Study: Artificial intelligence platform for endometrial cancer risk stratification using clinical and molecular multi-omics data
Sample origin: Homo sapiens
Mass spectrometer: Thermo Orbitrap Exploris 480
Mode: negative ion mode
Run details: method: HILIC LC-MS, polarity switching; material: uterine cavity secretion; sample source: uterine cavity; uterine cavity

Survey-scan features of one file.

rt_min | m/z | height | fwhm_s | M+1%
0.47 | 374.273 | 3.9e7 | 3 | 23
0.47 | 399.221 | 2.2e7 | 3 | 29
0.47 | 196.011 | 2.0e7 | 5 | -
0.47 | 401.284 | 1.8e7 | 3 | 34
0.47 | 248.960 | 1.3e7 | 4 | -
0.47 | 360.258 | 6.5e6 | 3 | -
0.47 | 262.880 | 6.4e6 | 3 | -
0.48 | 346.242 | 8.1e7 | 3 | 18
0.48 | 373.253 | 4.1e7 | 3 | -
0.48 | 332.227 | 1.3e7 | 3 | -
0.48 | 245.067 | 7.3e6 | 3 | -
0.48 | 359.237 | 6.0e6 | 3 | -
0.50 | 115.040 | 2.4e8 | 3 | 5
0.50 | 477.162 | 2.1e7 | 2 | 22
0.50 | 448.649 | 2.1e7 | 7 | 12
0.50 | 318.211 | 1.9e7 | 3 | -
0.50 | 371.191 | 1.1e7 | 3 | 29
0.50 | 379.195 | 9.1e6 | 3 | -
0.50 | 239.075 | 8.6e6 | 3 | -
0.50 | 345.222 | 6.8e6 | 3 | -
0.50 | 142.051 | 6.7e6 | 3 | -
0.51 | 316.739 | 2.3e8 | 4 | -
0.51 | 219.175 | 1.5e8 | 3 | 16
0.51 | 238.077 | 1.4e8 | 3 | 23
0.51 | 318.737 | 1.0e8 | 4 | -
0.51 | 383.153 | 3.9e7 | 3 | 25
0.51 | 116.935 | 3.2e7 | 2 | -
0.51 | 205.160 | 3.2e7 | 3 | -
0.51 | 290.179 | 1.9e7 | 3 | 14
0.51 | 124.991 | 1.1e7 | 3 | -
0.51 | 233.191 | 1.0e7 | 2 | -
0.51 | 459.327 | 8.2e6 | 3 | -
0.51 | 233.155 | 7.5e6 | 2 | -
0.51 | 479.178 | 6.6e6 | 3 | -
0.51 | 317.190 | 6.0e6 | 2 | -
0.52 | 215.838 | 1.8e8 | 3 | 1
0.52 | 277.166 | 9.8e7 | 3 | 13
0.52 | 114.936 | 8.3e7 | 3 | -
0.52 | 239.086 | 5.6e7 | 3 | 24
0.52 | 374.245 | 4.6e7 | 2 | 20
0.52 | 405.672 | 1.7e7 | 3 | -
0.52 | 327.907 | 1.5e7 | 7 | -
0.52 | 407.670 | 1.2e7 | 3 | -
0.52 | 262.148 | 1.1e7 | 2 | -
0.52 | 363.185 | 9.6e6 | 3 | -
0.52 | 231.051 | 5.8e6 | 3 | -
0.53 | 248.133 | 4.8e7 | 3 | 14
0.53 | 219.990 | 3.7e7 | 3 | -
0.53 | 304.770 | 1.3e7 | 3 | -
0.53 | 275.144 | 1.2e7 | 3 | -
0.53 | 385.169 | 1.1e7 | 3 | -
0.53 | 227.997 | 8.3e6 | 3 | -
0.53 | 472.347 | 5.7e6 | 2 | -
0.54 | 110.976 | 5.4e7 | 6 | -
0.55 | 279.813 | 1.0e8 | 3 | -
0.55 | 226.830 | 3.5e7 | 5 | -
0.55 | 413.200 | 3.0e7 | 4 | 24
0.55 | 337.740 | 1.8e7 | 5 | 10
0.55 | 101.024 | 1.6e7 | 5 | -
0.55 | 234.117 | 7.5e6 | 3 | -
0.55 | 211.883 | 6.2e6 | 4 | -
0.55 | 410.237 | 5.8e6 | 3 | 27
0.56 | 188.039 | 3.0e7 | 5 | 8
0.56 | 390.268 | 2.7e7 | 3 | 24
0.56 | 388.253 | 2.3e7 | 3 | 21
0.56 | 313.119 | 7.9e6 | 3 | -
0.57 | 180.034 | 8.2e7 | 4 | 6
0.57 | 386.237 | 1.7e7 | 3 | 28
0.57 | 228.070 | 1.1e7 | 3 | 12
0.57 | 709.481 | 9.1e6 | 3 | 47
0.57 | 220.101 | 7.6e6 | 3 | -
0.57 | 293.161 | 6.8e6 | 3 | 15
0.58 | 449.131 | 3.3e7 | 3 | 21
0.58 | 225.059 | 3.3e7 | 5 | 19
0.58 | 362.237 | 2.2e7 | 3 | 21
0.58 | 351.164 | 1.7e7 | 5 | 21
0.58 | 119.976 | 1.7e7 | 3 | -
0.58 | 249.019 | 1.5e7 | 2 | -
0.58 | 171.012 | 1.0e7 | 3 | -
0.58 | 174.023 | 9.6e6 | 3 | -
0.58 | 711.496 | 7.2e6 | 3 | 47
0.58 | 93.035 | 6.7e6 | 4 | -
0.59 | 224.062 | 3.5e8 | 5 | 22
0.59 | 200.014 | 3.3e8 | 3 | 6
0.59 | 156.996 | 2.6e8 | 3 | 8
0.59 | 206.086 | 5.7e7 | 3 | 9
0.59 | 232.059 | 2.6e7 | 3 | 22
0.59 | 233.097 | 1.3e7 | 2 | -
0.59 | 116.929 | 1.2e7 | 7 | -
0.59 | 685.481 | 1.0e7 | 3 | 38
0.59 | 226.029 | 9.2e6 | 3 | -
0.59 | 92.025 | 6.4e6 | 3 | -
0.59 | 135.045 | 6.3e6 | 3 | -
0.61 | 142.958 | 7.4e6 | 3 | -
0.61 | 179.035 | 6.7e6 | 3 | -
0.61 | 316.188 | 5.6e6 | 3 | -
0.62 | 865.502 | 1.0e8 | 3 | 57
0.62 | 841.502 | 6.9e7 | 3 | 50
0.62 | 225.070 | 6.1e7 | 3 | 21
0.62 | 867.516 | 5.7e7 | 3 | 50
0.62 | 196.911 | 3.7e7 | 3 | -
0.62 | 869.532 | 3.7e7 | 3 | 55
0.62 | 214.029 | 2.1e7 | 3 | 7
0.62 | 387.327 | 6.6e6 | 3 | -
0.62 | 437.364 | 6.1e6 | 3 | -
0.62 | 133.992 | 5.7e6 | 4 | -
0.63 | 87.009 | 1.3e8 | 5 | 4
0.63 | 192.070 | 6.2e7 | 3 | -
0.63 | 843.517 | 6.0e7 | 3 | 45
0.63 | 365.343 | 3.5e7 | 3 | 25
0.63 | 845.532 | 3.4e7 | 3 | 53
0.63 | 337.311 | 2.9e7 | 2 | -
0.63 | 274.112 | 2.7e7 | 3 | -
0.63 | 294.620 | 1.9e7 | 3 | -
0.63 | 359.296 | 1.6e7 | 3 | -
0.63 | 363.327 | 1.2e7 | 3 | -
0.63 | 333.281 | 1.2e7 | 3 | -
0.63 | 301.123 | 1.1e7 | 3 | -
0.63 | 435.349 | 9.3e6 | 5 | 38
0.63 | 219.081 | 8.3e6 | 3 | -
0.63 | 287.612 | 8.2e6 | 3 | -
0.63 | 339.327 | 7.8e6 | 3 | -
0.64 | 819.517 | 1.8e8 | 3 | 51
0.64 | 331.264 | 1.7e8 | 3 | 23
0.64 | 817.502 | 1.5e8 | 4 | 50
0.64 | 309.280 | 3.5e7 | 3 | 21
0.64 | 385.169 | 2.7e7 | 5 | -
0.64 | 228.045 | 2.1e7 | 3 | -
0.64 | 263.023 | 2.0e7 | 3 | -
0.64 | 226.054 | 6.8e6 | 3 | -
0.64 | 95.952 | 6.7e6 | 5 | -
0.64 | 91.059 | 6.6e6 | 3 | -
0.64 | 815.487 | 5.5e6 | 3 | -
0.65 | 303.233 | 2.2e9 | 3 | 22
0.65 | 305.249 | 2.2e8 | 3 | 22
0.65 | 329.249 | 1.7e8 | 3 | 25
0.65 | 793.502 | 9.9e7 | 3 | 55
0.65 | 795.517 | 9.0e7 | 3 | 48
0.65 | 116.929 | 1.8e7 | 8 | -
0.65 | 194.046 | 1.7e7 | 2 | -
0.65 | 311.296 | 1.7e7 | 3 | 24
0.65 | 267.114 | 1.7e7 | 4 | -
0.65 | 791.487 | 1.4e7 | 3 | -
0.65 | 287.107 | 1.2e7 | 3 | -
0.65 | 164.986 | 6.1e6 | 3 | -
0.66 | 281.249 | 1.7e9 | 3 | 20
0.66 | 327.233 | 1.0e9 | 3 | 23
0.66 | 307.264 | 3.8e7 | 3 | 26
0.66 | 259.243 | 1.4e7 | 3 | -
0.67 | 279.233 | 1.8e9 | 3 | 20
0.67 | 283.264 | 1.7e9 | 3 | 20
0.67 | 189.034 | 2.0e8 | 3 | -
0.67 | 178.054 | 1.6e8 | 3 | -
0.67 | 433.345 | 1.3e8 | 3 | 25
0.67 | 771.517 | 1.2e8 | 3 | 47
0.67 | 769.502 | 1.1e8 | 3 | 46
0.67 | 246.075 | 8.3e7 | 3 | 28
0.67 | 301.217 | 5.4e7 | 3 | 20
0.67 | 149.987 | 2.9e7 | 5 | -
0.67 | 205.065 | 2.0e7 | 3 | -
0.67 | 411.385 | 1.9e7 | 3 | -
0.67 | 122.976 | 1.4e7 | 7 | -
0.67 | 767.486 | 1.3e7 | 3 | 50
0.67 | 409.369 | 1.3e7 | 3 | 40
0.67 | 743.487 | 1.2e7 | 3 | -
0.67 | 293.179 | 7.9e6 | 3 | -
0.67 | 247.072 | 6.6e6 | 3 | -
0.67 | 423.384 | 6.3e6 | 4 | -
0.67 | 245.060 | 6.2e6 | 4 | -
0.68 | 405.314 | 9.1e8 | 3 | 22
0.68 | 533.143 | 2.7e8 | 3 | 27
0.68 | 277.217 | 1.3e8 | 3 | 18
0.68 | 269.249 | 8.3e7 | 3 | 23
0.68 | 589.495 | 7.8e7 | 3 | 36
0.68 | 637.495 | 2.0e7 | 2 | -
0.68 | 267.233 | 1.6e7 | 3 | -
0.68 | 397.369 | 1.5e7 | 3 | -
0.68 | 260.096 | 1.2e7 | 5 | -
0.68 | 79.957 | 8.3e6 | 11 | -
0.68 | 421.368 | 7.4e6 | 3 | -
0.68 | 247.090 | 6.6e6 | 3 | -
0.68 | 407.353 | 6.1e6 | 3 | -
0.69 | 255.233 | 3.8e9 | 3 | 17
0.69 | 175.018 | 5.8e8 | 3 | 5
0.69 | 565.495 | 3.0e8 | 2 | 39
0.69 | 253.217 | 1.9e8 | 3 | 20
0.69 | 299.259 | 5.5e7 | 2 | -
0.69 | 593.526 | 5.4e7 | 3 | 42
0.69 | 345.232 | 4.8e7 | 3 | 16
0.69 | 372.250 | 4.6e7 | 3 | 18
0.69 | 613.495 | 4.3e7 | 3 | 42
0.69 | 591.510 | 4.0e7 | 3 | 51
0.69 | 208.029 | 3.6e7 | 3 | -
0.69 | 297.243 | 2.4e7 | 6 | -
0.69 | 750.508 | 2.2e7 | 3 | -
0.69 | 202.029 | 1.7e7 | 2 | -
0.69 | 80.965 | 1.6e7 | 5 | -
0.69 | 563.479 | 1.3e7 | 2 | -
0.69 | 776.523 | 1.2e7 | 3 | -
0.69 | 251.202 | 1.0e7 | 2 | -
